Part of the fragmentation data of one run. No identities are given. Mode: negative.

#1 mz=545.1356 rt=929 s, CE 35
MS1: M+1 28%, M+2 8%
m/e  Relative intensity
203.1279  100.0
499.0817  39.1
280.8975  18.5
382.8915  14.4
412.9169  14.2
481.0427  11.7
526.7264  10.4
495.9629  9.8
410.9376  8.2
352.9899  7.8
482.9459  5.4
435.0020  4.4

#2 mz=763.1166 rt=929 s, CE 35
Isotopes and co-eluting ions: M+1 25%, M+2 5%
m/e  Relative intensity
422.2150  100.0
421.0715  47.1
628.0545  26.4
403.1599  24.6
389.7030  13.9
571.7282  5.0

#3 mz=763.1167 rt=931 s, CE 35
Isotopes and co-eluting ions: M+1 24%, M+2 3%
m/e  Relative intensity
421.3107  100.0
422.0703  63.2
568.0766  24.6
746.1401  21.8
316.7440  20.7
560.0487  20.6
720.5513  16.1

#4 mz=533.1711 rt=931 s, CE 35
m/e  Relative intensity
191.0038  100.0

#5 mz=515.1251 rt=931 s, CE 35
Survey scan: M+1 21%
m/e  Relative intensity
341.1226  100.0
455.1938  30.1
410.9892  25.3
380.9320  23.7
473.1875  22.2
173.0032  19.7
424.9873  13.2
397.3137  6.6
207.2362  5.6
471.2126  5.3
453.0709  5.1
497.0425  5.1
319.1732  4.8
470.2372  4.0

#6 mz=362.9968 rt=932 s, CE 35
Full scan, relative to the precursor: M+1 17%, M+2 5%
m/e  Relative intensity
191.0550  100.0
132.9239  5.6
111.0090  4.9
345.1531  4.5
259.0499  4.2

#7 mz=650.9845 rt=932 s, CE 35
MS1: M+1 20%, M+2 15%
m/e  Relative intensity
459.0443  100.0

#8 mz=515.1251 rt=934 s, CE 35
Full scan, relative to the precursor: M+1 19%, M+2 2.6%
m/e  Relative intensity
341.2498  100.0
470.9664  23.4
410.8494  23.3
425.0487  18.5
455.2168  17.6
483.1831  16.0
473.2755  10.6
343.0229  7.7
190.9621  6.3
245.2469  5.8
381.1032  5.8
391.2332  5.1
337.2725  4.8
179.0561  4.6

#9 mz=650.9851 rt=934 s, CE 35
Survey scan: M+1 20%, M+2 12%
m/e  Relative intensity
459.0771  100.0
458.4599  9.2

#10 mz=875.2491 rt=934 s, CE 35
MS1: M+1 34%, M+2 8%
m/e  Relative intensity
646.0558  100.0
534.2024  20.8

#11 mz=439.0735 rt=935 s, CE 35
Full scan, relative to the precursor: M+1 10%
m/e  Relative intensity
334.8458  100.0
420.9346  37.2
305.0316  30.3
259.0427  21.1
341.2333  20.8
191.0113  18.9
393.0111  14.6
231.1493  11.7
277.1398  10.4
407.0880  7.3
408.9186  6.4
336.1399  5.2
376.9450  4.2
317.1330  4.2

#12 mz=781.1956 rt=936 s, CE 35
m/e  Relative intensity
439.0011  100.0
588.9252  9.8
738.8660  7.0
290.9581  5.9
334.8983  5.8
437.0829  5.5
420.9893  4.9
570.9871  4.8
644.9971  4.7

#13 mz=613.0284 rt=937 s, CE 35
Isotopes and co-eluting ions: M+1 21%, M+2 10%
m/e  Relative intensity
421.0073  100.0
402.9211  9.0

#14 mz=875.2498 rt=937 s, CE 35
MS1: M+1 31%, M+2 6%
m/e  Relative intensity
485.9348  100.0
614.1323  43.8
829.7910  25.6

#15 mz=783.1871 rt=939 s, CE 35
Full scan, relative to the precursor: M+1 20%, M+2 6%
m/e  Relative intensity
685.0922  100.0
440.9946  62.9
591.0009  11.0
335.0593  6.5
266.1134  5.8
458.9017  5.2
439.1194  5.2
647.4759  3.9
648.4506  3.6
337.1269  3.6
423.0663  3.2

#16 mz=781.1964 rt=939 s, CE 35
m/e  Relative intensity
438.9884  100.0
589.2048  14.6
335.0581  13.3
436.9610  12.6
749.6713  3.5

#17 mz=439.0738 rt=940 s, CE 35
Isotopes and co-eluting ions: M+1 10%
m/e  Relative intensity
334.8260  100.0
421.0187  65.9
190.9900  62.4
258.8944  41.3
341.0551  30.7
231.0792  29.2
420.4137  26.1
377.0447  23.8
277.0583  16.1
304.9125  13.3
316.8617  12.6
241.1633  9.2
332.9385  8.6
229.2168  8.3

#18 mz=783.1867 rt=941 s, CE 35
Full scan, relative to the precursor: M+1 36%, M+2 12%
m/e  Relative intensity
441.0770  100.0
685.1674  95.6
591.0209  56.2
649.1187  12.2
647.4943  10.2
422.8871  8.2
589.3452  7.9
517.1706  7.7
249.0720  6.6
667.2757  5.5
644.9595  4.5
606.7319  3.7

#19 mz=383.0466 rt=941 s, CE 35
m/e  Relative intensity
191.0645  100.0
341.1021  74.4
278.9349  33.6
322.9485  22.6
337.9805  18.2
337.3142  18.2
267.2114  12.9
275.2619  9.4
207.2447  8.9
365.2020  6.6
247.0159  5.8
124.9810  5.5
365.8191  4.8
283.0260  4.5

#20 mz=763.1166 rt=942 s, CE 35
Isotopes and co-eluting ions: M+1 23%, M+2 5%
m/e  Relative intensity
660.8270  100.0
572.6157  86.2
423.1301  78.4
316.8042  66.3
535.5346  58.2
590.9515  52.8
666.9332  51.3
499.1664  39.3
434.7902  33.7
422.0570  25.5

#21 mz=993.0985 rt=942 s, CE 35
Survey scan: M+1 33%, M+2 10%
m/e  Relative intensity
972.5903  100.0
606.6367  71.9

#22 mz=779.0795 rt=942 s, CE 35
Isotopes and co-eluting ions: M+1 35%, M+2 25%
m/e  Relative intensity
436.9880  100.0
536.1371  37.3
737.5613  32.9
569.0760  19.2
586.9261  16.9
719.3104  15.3
401.0704  13.2
333.1955  12.1
612.8694  8.3
700.3122  7.8
747.3686  6.7
479.9500  6.2
585.9134  5.6

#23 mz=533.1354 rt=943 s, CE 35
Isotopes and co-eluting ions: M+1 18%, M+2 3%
m/e  Relative intensity
191.0953  100.0

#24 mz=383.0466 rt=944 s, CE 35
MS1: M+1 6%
m/e  Relative intensity
191.1570  100.0
341.2786  33.4
279.0602  17.5
321.0483  17.4
364.7224  12.0
267.2736  11.0
249.0264  7.6
339.1136  5.3
323.1542  4.8
282.9341  4.6
293.1609  3.4

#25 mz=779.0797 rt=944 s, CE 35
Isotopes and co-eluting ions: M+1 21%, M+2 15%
m/e  Relative intensity
437.0975  100.0
587.0093  23.5
586.0446  13.7
733.0960  9.8
332.8587  8.2
378.1658  7.3
702.7866  6.3
706.7005  5.3
483.0988  4.5
243.0445  3.8
687.1796  3.5
549.3940  3.5
719.4457  3.1

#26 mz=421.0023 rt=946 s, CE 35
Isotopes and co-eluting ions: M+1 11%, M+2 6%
m/e  Relative intensity
191.0683  100.0
192.1123  78.4
174.0375  5.9
318.1190  3.6
404.0883  3.1

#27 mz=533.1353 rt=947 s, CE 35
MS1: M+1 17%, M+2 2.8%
m/e  Relative intensity
191.0229  100.0

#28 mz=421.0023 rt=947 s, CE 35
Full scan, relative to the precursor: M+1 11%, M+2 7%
m/e  Relative intensity
192.0711  100.0
191.0386  93.9
317.9685  7.8
403.7077  7.6
404.3410  3.2

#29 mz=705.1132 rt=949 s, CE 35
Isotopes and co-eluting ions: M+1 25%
m/e  Relative intensity
512.9773  100.0
363.0989  26.9
422.9638  8.4
686.4094  7.3
497.0106  4.5
605.3450  4.1
259.1012  3.7
450.9298  3.4
512.0307  3.4

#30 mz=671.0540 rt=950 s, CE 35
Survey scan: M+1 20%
m/e  Relative intensity
328.9248  100.0
479.0133  59.8
572.9521  54.4
311.1865  33.1
489.1265  30.1
460.9241  26.1
342.0846  24.3
375.0124  22.4
191.0316  19.2
381.0386  17.7
422.3965  16.8
403.0557  16.4
536.9249  12.9
652.8028  11.0

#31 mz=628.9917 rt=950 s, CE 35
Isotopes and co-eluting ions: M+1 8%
m/e  Relative intensity
437.0277  100.0
333.0528  15.5
454.1853  8.7
229.1171  8.6
287.1906  7.6
455.0755  6.3
403.3118  6.2
348.9263  3.5
239.1013  3.3
494.9780  3.1
315.0870  3.1

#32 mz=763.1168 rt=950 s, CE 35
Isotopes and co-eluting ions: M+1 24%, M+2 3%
m/e  Relative intensity
535.0157  100.0
660.8742  59.3
423.2462  51.2
572.7693  45.5
422.2377  36.2
574.8178  34.6
482.0698  34.3
421.2260  32.3
497.1054  20.0

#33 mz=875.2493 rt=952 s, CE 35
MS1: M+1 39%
m/e  Relative intensity
511.0343  100.0
644.9922  54.3
748.9143  42.4

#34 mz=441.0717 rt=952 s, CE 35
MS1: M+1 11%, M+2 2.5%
m/e  Relative intensity
423.0224  100.0
341.2004  80.9
337.0416  71.9
410.8854  65.1
342.9295  49.3
395.0573  47.7
191.1035  32.1
318.9114  16.9
396.6764  12.2
309.2467  11.4
379.3052  9.8
376.9075  9.2
404.8790  9.0
307.0124  7.5

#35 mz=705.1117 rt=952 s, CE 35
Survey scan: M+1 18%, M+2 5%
m/e  Relative intensity
512.8972  100.0
605.2264  12.5
363.0936  8.7
686.3072  8.2
258.8827  6.5
198.9644  3.7
344.9474  3.6
424.9729  3.2

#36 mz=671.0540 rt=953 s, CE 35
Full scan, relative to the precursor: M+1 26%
m/e  Relative intensity
479.0638  100.0
328.8912  69.1
441.2628  23.7
583.4066  17.2
495.2557  17.2
611.1762  12.6
571.4429  8.8
191.1667  7.3

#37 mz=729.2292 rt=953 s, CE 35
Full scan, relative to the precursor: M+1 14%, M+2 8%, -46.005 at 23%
m/e  Relative intensity
537.0250  100.0
490.3701  51.1
386.9899  45.3
591.3146  31.5
469.1884  30.8
609.7400  24.6
498.9754  18.0
535.0335  11.3

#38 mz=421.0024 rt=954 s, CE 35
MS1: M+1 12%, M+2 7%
m/e  Relative intensity
191.0208  100.0

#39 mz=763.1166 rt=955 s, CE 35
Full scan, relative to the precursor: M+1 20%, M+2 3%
m/e  Relative intensity
421.1312  100.0
639.8078  13.5
587.9366  11.8
272.9890  10.3
523.8902  7.7
629.0938  6.2
316.9116  6.1
358.7779  5.9
744.0938  4.3
322.8164  3.3
573.1470  3.1

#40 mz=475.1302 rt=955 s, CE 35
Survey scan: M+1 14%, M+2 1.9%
m/e  Relative intensity
456.8413  100.0
371.1041  33.2
412.9663  26.0
341.0622  17.1
385.2309  15.9
438.9251  8.7

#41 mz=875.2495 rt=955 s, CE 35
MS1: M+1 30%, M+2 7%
m/e  Relative intensity
644.9128  100.0
619.1238  72.5
777.3521  28.1

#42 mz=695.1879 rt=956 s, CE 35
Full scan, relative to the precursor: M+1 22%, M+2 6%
m/e  Relative intensity
503.2675  100.0
526.9274  83.0
353.0342  37.2
464.9554  30.5
547.0303  19.3
651.0024  18.1
631.0401  12.1
413.9408  12.1

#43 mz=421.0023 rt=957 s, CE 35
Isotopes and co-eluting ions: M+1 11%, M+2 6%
m/e  Relative intensity
190.9186  100.0
402.9007  4.2

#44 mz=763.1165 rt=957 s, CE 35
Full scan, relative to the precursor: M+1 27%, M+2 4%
m/e  Relative intensity
421.0143  100.0
716.5203  10.4
259.1256  9.6
662.2415  8.4
391.1165  5.7
375.1263  4.9

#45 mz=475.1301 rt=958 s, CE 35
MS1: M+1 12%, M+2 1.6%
m/e  Relative intensity
456.8021  100.0
412.9346  21.0
370.7874  19.7
385.2346  11.9
133.0111  11.8
341.2969  5.5
431.0806  5.4
386.9828  3.0

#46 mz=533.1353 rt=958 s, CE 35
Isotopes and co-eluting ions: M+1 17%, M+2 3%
m/e  Relative intensity
191.1221  100.0
435.9340  89.4
191.9960  45.8
341.7811  12.7
473.9445  6.2
239.8425  4.7
323.1437  4.3
418.0803  4.3
237.9699  4.3
516.2001  3.8

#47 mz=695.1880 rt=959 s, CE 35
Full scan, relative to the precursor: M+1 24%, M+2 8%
m/e  Relative intensity
335.2002  100.0
465.1458  71.5
281.0944  62.1
595.1838  45.5
278.9149  34.6
352.9412  31.8
502.9733  31.4
597.2222  28.9
645.5355  28.8

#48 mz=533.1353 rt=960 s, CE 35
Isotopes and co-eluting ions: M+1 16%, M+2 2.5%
m/e  Relative intensity
191.1402  100.0
435.8793  71.8
191.9791  50.8
341.7135  12.1
472.3443  9.4
399.9545  8.0
487.8823  4.4
415.0446  3.4

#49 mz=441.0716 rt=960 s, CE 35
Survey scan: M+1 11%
m/e  Relative intensity
342.9792  100.0
395.2008  73.9
341.3477  49.1
337.0043  42.7
410.8485  33.7
422.7820  18.9
349.0718  16.2
309.0266  16.2
367.2666  14.2
191.9553  14.0
260.9217  13.3
397.1227  12.7
318.8846  11.8
324.6718  11.1

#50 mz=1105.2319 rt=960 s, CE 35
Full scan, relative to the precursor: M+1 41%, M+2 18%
m/e  Relative intensity
1085.9248  100.0
893.8455  67.5
894.8965  64.8
1001.5319  45.1
1065.7626  27.0

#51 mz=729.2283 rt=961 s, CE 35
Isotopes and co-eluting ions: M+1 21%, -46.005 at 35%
m/e  Relative intensity
387.2140  100.0
710.6669  84.6
323.3090  48.1
546.6589  39.2
596.8613  35.7
324.9766  25.6
368.7428  20.9

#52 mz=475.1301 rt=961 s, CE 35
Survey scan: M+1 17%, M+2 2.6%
m/e  Relative intensity
458.0723  100.0
414.0088  46.6
389.1414  43.2
342.1452  29.9
370.8411  24.9
371.9908  22.5
430.2145  16.9
325.8839  14.6
432.2065  13.0
378.0772  13.0
323.7764  12.4
369.8401  11.9
396.1928  8.8
190.9689  7.9

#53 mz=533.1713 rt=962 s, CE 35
m/e  Relative intensity
191.0238  100.0

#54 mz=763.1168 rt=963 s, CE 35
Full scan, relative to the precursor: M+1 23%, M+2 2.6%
m/e  Relative intensity
665.9175  100.0
421.3452  92.9
571.9973  29.1
421.9830  13.3
363.1732  12.0

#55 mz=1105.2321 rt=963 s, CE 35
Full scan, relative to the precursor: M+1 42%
m/e  Relative intensity
1086.0659  100.0
761.0028  63.4
793.9691  41.1
744.1151  33.7

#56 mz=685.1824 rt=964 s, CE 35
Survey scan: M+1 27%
m/e  Relative intensity
667.1921  100.0
521.1823  19.9
625.1324  14.2
581.1845  11.1
343.0157  6.3
539.1787  6.2
344.8961  5.9
303.0385  5.8
321.1090  3.6

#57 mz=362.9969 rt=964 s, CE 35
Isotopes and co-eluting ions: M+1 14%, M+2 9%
m/e  Relative intensity
191.0667  100.0
133.0066  9.2
259.1012  6.8
110.9146  6.3
345.1468  5.9
303.0933  3.9

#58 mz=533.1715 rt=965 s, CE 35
m/e  Relative intensity
191.0612  100.0

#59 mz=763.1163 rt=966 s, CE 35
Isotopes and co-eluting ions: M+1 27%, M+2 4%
m/e  Relative intensity
747.0197  100.0
290.8604  47.8
421.4541  46.9
497.0218  43.1
422.1647  25.2

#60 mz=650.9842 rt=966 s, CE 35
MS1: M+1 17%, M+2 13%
m/e  Relative intensity
459.0648  100.0

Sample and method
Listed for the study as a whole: Petroselinum crispum, blank sample
Instrument: LTQ-FT (Thermo Fisher Scientific)
Run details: tissue: shoot; treatment: greenhouse grown, 34S labeled; cultivar: Paramount
Title: LC-MS analysis of parsley
Accession: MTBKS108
